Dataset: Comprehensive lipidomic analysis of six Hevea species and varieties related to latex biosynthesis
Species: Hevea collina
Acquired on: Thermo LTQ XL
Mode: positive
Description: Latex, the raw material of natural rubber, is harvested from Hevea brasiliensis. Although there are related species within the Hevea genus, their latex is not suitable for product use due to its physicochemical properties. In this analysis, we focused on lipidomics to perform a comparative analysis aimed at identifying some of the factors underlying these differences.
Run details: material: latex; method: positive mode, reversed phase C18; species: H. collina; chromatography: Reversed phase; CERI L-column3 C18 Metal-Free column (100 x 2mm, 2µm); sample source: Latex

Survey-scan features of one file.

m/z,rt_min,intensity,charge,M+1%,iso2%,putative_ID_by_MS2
365.1,1.19,1.2e4,-,-,-,
485.4,1.20,9.3e3,-,-,-,
599.4,1.26,5.0e4,1,31,6,
713.4,1.31,5.3e4,1,42,12,
882.6,1.31,1.8e4,1,56,-,
613.4,1.38,9.1e3,-,-,-,
216.1,1.43,2.0e4,-,-,-,C10H18NO4+
996.6,1.47,9.2e3,1,74,-,
850.5,2.21,1.0e4,1,48,-,
567.4,2.52,1.0e4,1,31,-,
415.2,2.84,1.5e5,1,26,4,
281.1,2.84,8.5e4,1,16,-,C15H21O5+
355.1,2.94,9.1e3,-,-,-,
415.2,3.12,2.1e4,-,-,-,
437.2,3.19,1.1e4,-,-,-,
437.2,3.48,1.6e4,-,-,-,
437.2,3.89,1.6e4,-,-,-,
529.4,8.76,4.8e4,1,28,6,
551.4,8.76,9.3e3,1,37,-,
529.4,9.13,5.0e5,1,37,6,
551.4,9.16,6.6e4,1,26,-,
528.4,9.16,3.8e4,-,-,-,
567.4,9.16,1.2e4,-,-,-,
511.4,9.16,1.1e4,-,-,-,
529.4,9.25,4.6e5,-,-,-,
439.3,9.76,1.0e4,-,-,-,
440.4,9.82,1.9e4,1,30,-,
340.3,9.82,1.3e4,-,-,-,
1010.5,10.08,2.6e4,-,-,-,
1011.5,10.14,1.5e4,-,-,-,
475.3,10.21,9.0e3,-,-,-,
531.3,10.33,4.2e4,1,35,-,
263.1,10.33,3.0e4,1,13,-,C15H19O4+
397.2,10.33,1.3e4,1,42,-,
381.3,10.58,1.4e4,1,31,-,
481.3,10.58,1.0e4,-,-,-,
1258.6,10.77,4.5e4,1,75,-,
355.1,10.83,9.7e3,-,-,-,
282.3,11.35,1.7e4,-,-,-,
381.3,11.49,2.5e4,1,27,-,
723.6,11.57,1.4e4,1,39,-,
468.4,11.79,1.8e4,1,45,-,
368.4,11.82,1.3e4,1,14,-,
715.2,12.58,1.4e4,1,58,-,C31H37F2N2O13S+
284.3,12.62,1.2e4,-,-,-,
355.1,12.72,1.1e4,-,-,-,
697.2,12.90,9.5e3,-,-,-,
540.4,12.98,4.1e4,1,29,-,
340.3,12.98,2.3e4,1,26,-,C21H42NO2+
737.6,13.09,1.8e4,1,56,-,
413.3,13.39,9.9e3,-,-,-,
413.3,13.48,1.4e4,-,-,-,
355.1,13.64,1.0e4,-,-,-,
739.5,13.73,9.9e3,1,74,-,
697.2,13.81,9.4e3,-,-,-,
371.1,13.84,9.4e3,-,-,-,
546.5,13.93,1.1e4,1,37,-,
638.4,14.08,9.0e3,-,-,-,
618.5,14.31,1.8e4,-,-,-,
338.3,14.31,9.0e3,-,-,-,
1006.7,14.38,2.2e4,1,68,-,
1034.7,14.38,1.8e4,1,73,20,
619.5,14.38,1.2e4,-,-,-,
640.5,14.45,7.3e4,1,43,-,
397.4,14.45,3.7e4,1,27,-,
656.4,14.45,1.5e4,-,-,-,
934.6,14.87,7.4e4,1,59,19,
962.7,14.87,7.4e4,1,68,23,
599.4,14.87,4.0e4,1,45,-,
955.6,14.87,2.0e4,1,69,-,
939.6,14.87,1.1e4,-,-,-,
568.5,14.94,3.7e4,1,37,-,
368.3,14.94,1.6e4,-,-,-,
424.3,15.20,1.1e4,-,-,-,
765.6,15.25,1.2e4,1,54,-,
327.3,15.32,6.9e4,1,23,-,
493.3,15.32,1.9e4,1,23,-,
829.6,15.39,1.1e4,1,55,-,
653.4,15.68,4.3e4,1,43,11,
610.6,15.75,1.5e4,1,37,-,
679.5,15.82,5.3e4,1,36,-,
724.5,15.82,1.0e4,1,62,-,
1226.8,16.06,1.5e4,1,84,-,
1254.8,16.06,1.1e4,1,89,30,
696.5,16.36,1.9e4,1,45,-,
736.5,16.37,3.0e4,1,47,13,
714.6,16.37,9.8e3,1,48,-,
1154.7,16.39,1.1e4,1,95,-,
810.6,16.39,9.2e3,1,47,-,
1138.8,16.55,1.7e4,1,74,-,
1166.8,16.55,1.2e4,1,99,-,
575.5,16.62,1.9e4,1,41,-,
857.5,16.62,9.9e3,-,-,-,
355.3,16.69,6.7e4,1,15,-,
327.3,16.69,3.4e4,1,17,-,
521.4,16.75,2.6e4,1,27,-,
599.5,16.87,9.9e3,-,-,-,
638.6,16.96,3.9e4,1,44,-,
681.5,17.03,3.0e4,1,49,-,
1226.8,17.03,1.0e4,1,82,-,
497.4,17.10,1.8e4,-,-,-,
427.3,17.10,1.7e4,-,-,-,
668.6,17.10,1.3e4,1,56,-,
1210.8,17.30,2.0e5,1,81,-,
1238.8,17.30,1.3e5,1,73,28,
1231.7,17.30,2.1e4,1,78,-,
1215.8,17.30,1.7e4,1,73,-,
965.6,17.52,1.1e4,1,76,-,
359.8,17.60,2.0e4,-,-,-,
449.8,17.60,1.9e4,-,-,-,
724.6,17.74,5.1e4,1,44,9,
562.5,17.74,2.0e4,-,-,-,
780.5,17.74,1.2e4,-,-,-,
764.6,17.80,7.5e4,1,45,-,
742.6,17.80,2.8e4,-,-,-,
601.5,17.80,1.4e4,-,-,-,
586.4,17.94,3.5e4,1,45,-,
603.5,17.94,1.8e4,-,-,-,
666.6,18.11,3.0e4,1,42,-,
355.3,18.11,2.8e4,1,25,-,
383.3,18.11,1.5e4,-,-,-,
549.4,18.11,9.1e3,-,-,-,
607.4,18.16,1.0e4,-,-,-,
1192.8,18.45,2.3e4,1,80,-,
1220.8,18.45,1.6e4,1,102,-,
1195.8,18.57,2.5e5,-,-,-,
1222.8,18.57,1.8e5,-,-,-,
1223.9,18.64,5.3e5,1,45,13,
674.5,18.64,1.3e5,1,21,-,
695.5,18.64,1.3e5,1,42,10,
291.2,18.64,7.1e4,1,23,-,
711.5,18.64,5.4e4,1,52,9,
718.6,18.64,4.6e4,-,-,-,
365.3,18.64,3.6e4,1,28,-,
1208.8,18.64,2.2e4,1,62,-,
1215.7,18.70,1.4e5,1,75,-,
1197.8,18.70,1.2e5,1,21,-,
1199.8,18.70,6.5e4,1,80,-,
967.6,18.70,2.8e4,1,57,-,
962.7,18.70,1.7e4,1,42,-,
603.5,18.91,1.7e4,1,38,-,
732.6,18.98,2.1e4,1,47,-,
1129.9,18.98,1.0e4,-,-,-,
687.5,19.04,3.7e5,1,45,11,
709.5,19.04,1.1e5,1,51,10,
725.5,19.04,4.7e4,1,56,-,
305.2,19.04,3.7e4,1,33,-,
792.6,19.11,1.8e4,-,-,-,
752.6,19.11,1.1e4,-,-,-,
645.5,19.18,2.4e4,1,43,-,
355.1,19.18,1.2e4,-,-,-,
701.5,19.38,1.7e5,1,46,13,
723.5,19.38,4.4e4,1,44,10,
739.5,19.38,2.1e4,1,52,-,
659.5,19.52,1.6e4,-,-,-,
647.5,19.52,1.0e4,-,-,-,
663.4,19.59,2.6e5,1,44,-,
708.5,19.59,9.1e4,-,-,-,
708.5,19.72,3.1e6,1,22,13,
709.5,19.72,1.5e6,1,26,4,
1342.9,19.72,6.7e5,1,87,-,
685.4,19.72,4.4e5,1,41,11,
680.5,19.72,4.1e5,1,51,11,
1371.0,19.72,3.6e5,1,98,-,
608.4,19.72,2.3e5,1,21,-,
1325.9,19.72,1.0e5,1,90,26,
694.5,19.72,6.8e4,1,40,-,
1347.9,19.72,6.3e4,1,112,-,
663.5,19.72,6.2e4,1,35,-,
663.6,19.72,5.1e4,1,43,-,
663.5,19.72,5.0e4,1,44,-,
663.6,19.72,4.1e4,1,54,-,
663.6,19.72,3.9e4,1,56,-,
663.4,19.72,3.8e4,1,59,-,
663.6,19.72,3.5e4,1,63,-,
663.6,19.72,3.5e4,1,64,-,
663.6,19.72,3.0e4,-,-,-,
736.5,19.72,2.9e4,1,75,-,
663.3,19.72,2.9e4,-,-,-,
663.3,19.72,2.6e4,-,-,-,
663.7,19.72,2.5e4,-,-,-,
1129.9,19.72,2.2e4,-,-,-,
663.3,19.72,2.1e4,-,-,-,
663.3,19.72,2.0e4,-,-,-,
663.3,19.72,1.9e4,-,-,-,
663.2,19.72,1.8e4,-,-,-,
663.3,19.72,1.7e4,-,-,-,
750.5,19.72,1.6e4,-,-,-,
639.5,19.72,1.6e4,-,-,-,
663.1,19.72,1.5e4,-,-,-,
707.5,19.72,1.4e4,-,-,-,
337.3,19.72,1.3e4,-,-,-,
663.1,19.72,1.3e4,-,-,-,
663.2,19.72,1.3e4,-,-,-,
663.2,19.72,1.3e4,-,-,-,
1146.6,19.72,1.1e4,-,-,-,
663.5,19.79,6.8e6,1,0,14,Tris(2;4-di-tert-butylphenyl)phosphate; C42H63O4P [M+H]+
551.3,19.79,8.8e4,1,53,-,
495.3,19.79,2.2e4,-,-,-,
663.2,19.79,1.7e4,-,-,-,
663.2,19.79,1.6e4,-,-,-,
1106.7,19.79,1.5e4,-,-,-,
663.5,19.85,3.6e6,1,1,27,Tris(2;4-di-tert-butylphenyl)phosphate; C42H63O4P [M+H]+
708.5,19.85,1.3e6,1,52,-,
838.6,19.91,3.9e4,1,47,-,
816.7,19.91,3.6e4,1,46,-,
654.6,19.91,2.4e4,-,-,-,
663.5,20.05,9.8e5,-,-,-,Tris(2;4-di-tert-butylphenyl)phosphate; C42H63O4P [M+H]+
669.5,20.12,2.7e4,1,40,-,
648.5,20.12,1.5e4,-,-,-,
429.1,20.18,1.3e4,1,36,-,
605.5,20.32,3.2e4,1,43,-,
710.6,20.32,1.6e4,-,-,-,
685.4,20.39,3.2e4,1,47,-,
820.6,20.39,1.4e4,1,48,-,
666.5,20.39,1.3e4,-,-,-,
663.5,20.45,5.3e5,-,-,-,
661.5,20.45,3.1e4,1,39,-,
615.5,20.52,3.5e4,-,-,-,
852.7,20.52,2.8e4,1,49,-,
830.7,20.52,2.5e4,1,50,-,
668.6,20.52,1.8e4,1,39,-,
313.3,20.52,1.2e4,-,-,-,
575.5,20.52,1.0e4,-,-,-,
683.5,20.52,1.0e4,1,45,-,
337.3,20.59,1.8e4,-,-,-,
641.5,20.66,3.8e4,1,39,-,
339.3,20.66,1.4e4,-,-,-,
601.5,20.66,1.3e4,1,37,-,
657.5,20.66,1.1e4,-,-,-,
654.6,21.05,1.9e4,-,-,-,
866.7,21.12,1.1e5,1,47,16,
844.7,21.12,1.0e5,1,50,16,C48H93NO10 [M+H]+
682.6,21.12,7.4e4,1,43,9,
1072.8,21.12,2.7e4,1,70,-,
1044.8,21.12,2.2e4,1,58,-,
882.6,21.12,2.0e4,1,53,-,
1027.7,21.12,1.6e4,-,-,-,
1049.7,21.12,1.5e4,1,61,20,
889.7,21.12,1.1e4,-,-,-,
928.8,21.18,9.5e3,-,-,-,
671.5,21.25,1.0e4,-,-,-,
503.1,21.25,9.2e3,-,-,-,
979.7,21.32,3.4e4,1,51,-,
649.5,21.32,1.3e4,1,52,-,
1024.8,21.32,9.9e3,1,74,-,
1086.8,21.39,3.1e4,1,62,-,
1041.8,21.39,2.4e4,1,63,-,
1058.8,21.39,1.6e4,1,72,-,
1063.7,21.39,1.0e4,1,93,-,
617.5,21.46,1.6e4,-,-,-,
756.6,21.46,1.0e4,1,41,-,
848.7,21.53,2.7e4,1,43,-,
993.7,21.53,2.2e4,1,70,28,
468.8,21.53,1.7e4,-,-,-,
808.7,21.53,1.5e4,1,56,-,
826.7,21.53,1.1e4,1,82,-,
656.6,21.60,5.7e4,1,38,-,
678.6,21.60,2.2e4,1,41,-,
663.6,21.60,2.1e4,1,56,-,
339.3,21.60,1.5e4,-,-,-,
419.4,21.60,1.3e4,-,-,-,
475.4,21.60,1.2e4,-,-,-,
858.7,21.66,2.9e4,1,45,-,
880.7,21.66,2.4e4,-,-,-,
696.6,21.66,1.6e4,-,-,-,
1055.8,21.66,1.5e4,1,49,30,
1100.8,21.66,1.3e4,-,-,-,
668.6,21.66,1.3e4,1,57,-,
1072.8,21.66,1.1e4,-,-,-,
961.7,21.73,2.9e4,1,67,23,
337.3,21.73,2.0e4,-,-,-,
638.6,21.73,1.5e4,1,42,-,
643.5,21.80,5.7e4,1,42,8,
603.5,21.80,2.3e4,1,41,-,
341.3,21.80,2.1e4,-,-,-,
659.5,21.80,2.0e4,1,32,-,
666.6,21.80,1.4e4,-,-,-,
1007.8,21.80,1.2e4,1,68,-,
591.4,22.01,1.1e4,-,-,-,
807.2,22.07,1.1e4,-,-,-,
670.6,22.14,5.3e4,-,-,-,C41H83NO5 [M+H]+
682.6,22.14,4.8e4,1,47,-,
673.6,22.14,2.5e4,1,46,-,
778.7,22.14,2.4e4,1,58,-,
750.6,22.14,2.0e4,1,66,-,
692.6,22.14,1.8e4,1,55,-,
926.8,22.14,1.2e4,1,73,-,
872.7,22.21,3.2e4,1,57,-,
894.7,22.21,2.8e4,1,65,-,
704.6,22.21,2.4e4,1,38,-,
710.7,22.21,1.7e4,-,-,-,
854.7,22.21,1.7e4,-,-,-,
859.6,22.21,1.4e4,1,64,-,
832.2,22.21,1.2e4,1,56,-,
975.7,22.28,2.4e4,1,63,-,
880.7,22.34,3.0e4,1,57,-,
902.7,22.34,2.9e4,1,62,27,
918.7,22.34,1.2e4,-,-,-,
925.8,22.34,1.2e4,-,-,-,
697.2,22.34,9.6e3,-,-,-,
867.7,22.41,2.5e4,1,50,-,
905.6,22.41,2.0e4,1,58,-,
889.7,22.48,4.6e4,1,64,-,
912.7,22.48,2.9e4,1,75,-,
989.7,22.48,1.9e4,1,71,20,
570.4,22.48,1.8e4,-,-,-,
884.7,22.48,1.5e4,-,-,-,
812.7,22.48,1.2e4,1,38,-,
645.5,22.62,3.1e4,1,48,-,
942.8,22.62,2.4e4,-,-,-,
971.8,22.62,2.1e4,-,-,-,
341.3,22.62,1.5e4,1,18,-,
605.5,22.62,1.3e4,1,48,-,
859.6,22.62,1.2e4,1,74,-,
339.3,22.62,1.2e4,-,-,-,
996.8,22.62,1.1e4,-,-,-,
654.6,22.62,9.8e3,-,-,-,
883.3,22.62,9.3e3,-,-,-,
684.6,22.68,1.9e5,1,45,9,
706.6,22.68,6.8e4,1,48,-,
666.6,22.68,2.2e4,-,-,-,
722.6,22.68,1.5e4,-,-,-,
1004.8,22.89,9.9e3,-,-,-,
856.7,22.96,1.6e5,1,53,17,
861.7,22.96,1.3e5,1,55,20,
884.7,22.96,8.7e4,1,59,18,
877.6,22.96,4.1e4,1,58,20,
397.4,22.96,3.2e4,1,23,-,
878.6,22.96,2.3e4,1,69,-,
442.3,22.96,1.1e4,-,-,-,
906.3,23.02,1.5e4,-,-,-,
907.3,23.02,1.4e4,1,63,-,
727.5,23.02,1.1e4,1,46,-,
429.1,23.02,9.5e3,-,-,-,
927.8,23.09,1.2e4,-,-,-,
468.3,23.09,1.2e4,-,-,-,
920.7,23.09,1.1e4,1,50,-,
882.7,23.16,5.1e4,1,54,-,
904.7,23.16,3.4e4,1,69,19,
698.7,23.23,3.9e4,-,-,-,C43H87NO5 [M+H]+
835.6,23.30,1.9e4,1,53,-,
807.2,23.30,1.4e4,-,-,-,
647.6,23.36,9.4e4,1,36,-,
650.5,23.42,3.1e5,1,12,-,
648.5,23.42,1.3e5,-,-,-,
647.5,23.42,1.2e5,1,29,-,
647.6,23.42,7.9e4,1,43,-,
647.7,23.42,6.1e4,1,55,-,
648.5,23.42,6.0e4,-,-,-,
648.6,23.42,4.9e4,-,-,-,
647.7,23.42,4.8e4,1,64,-,
647.3,23.42,4.5e4,1,58,-,
347.2,23.42,4.5e4,-,-,-,
647.7,23.42,4.4e4,-,-,-,
647.3,23.42,4.2e4,1,61,-,
501.3,23.42,3.3e4,-,-,-,
591.4,23.42,3.3e4,1,47,-,
647.2,23.42,3.1e4,-,-,-,
459.3,23.42,2.9e4,-,-,-,
647.2,23.42,2.8e4,-,-,-,
355.2,23.42,2.6e4,-,-,-,
648.2,23.42,2.5e4,-,-,-,
647.1,23.42,2.3e4,-,-,-,
648.2,23.42,2.2e4,-,-,-,
647.1,23.42,2.0e4,-,-,-,
647.0,23.42,1.9e4,-,-,-,
647.1,23.42,1.8e4,-,-,-,
646.9,23.42,1.7e4,-,-,-,
647.0,23.42,1.6e4,-,-,-,
646.9,23.42,1.5e4,-,-,-,
647.0,23.42,1.5e4,-,-,-,
646.8,23.42,1.5e4,-,-,-,
646.9,23.42,1.2e4,-,-,-,
647.0,23.42,1.2e4,-,-,-,
646.8,23.42,1.1e4,-,-,-,
646.9,23.42,1.1e4,-,-,-,
647.5,23.45,1.8e7,1,0,-,
648.5,23.45,7.7e6,-,-,-,
647.7,23.45,4.6e4,1,67,-,
647.7,23.45,4.3e4,-,-,-,
403.2,23.45,4.2e4,-,-,-,
647.8,23.45,3.8e4,-,-,-,
647.7,23.45,3.7e4,-,-,-,
647.7,23.45,3.7e4,-,-,-,
647.8,23.45,3.5e4,-,-,-,
647.2,23.45,3.3e4,1,66,-,
647.7,23.45,3.2e4,-,-,-,
647.3,23.45,3.2e4,-,-,-,
647.8,23.45,3.1e4,-,-,-,
647.8,23.45,3.0e4,-,-,-,
647.8,23.45,2.8e4,-,-,-,
647.8,23.45,2.6e4,-,-,-,
648.2,23.45,2.5e4,-,-,-,
647.2,23.45,2.4e4,-,-,-,
1129.9,23.45,2.4e4,-,-,-,
648.1,23.45,2.2e4,-,-,-,
647.2,23.45,2.1e4,-,-,-,
647.0,23.45,1.9e4,-,-,-,
647.1,23.45,1.9e4,-,-,-,
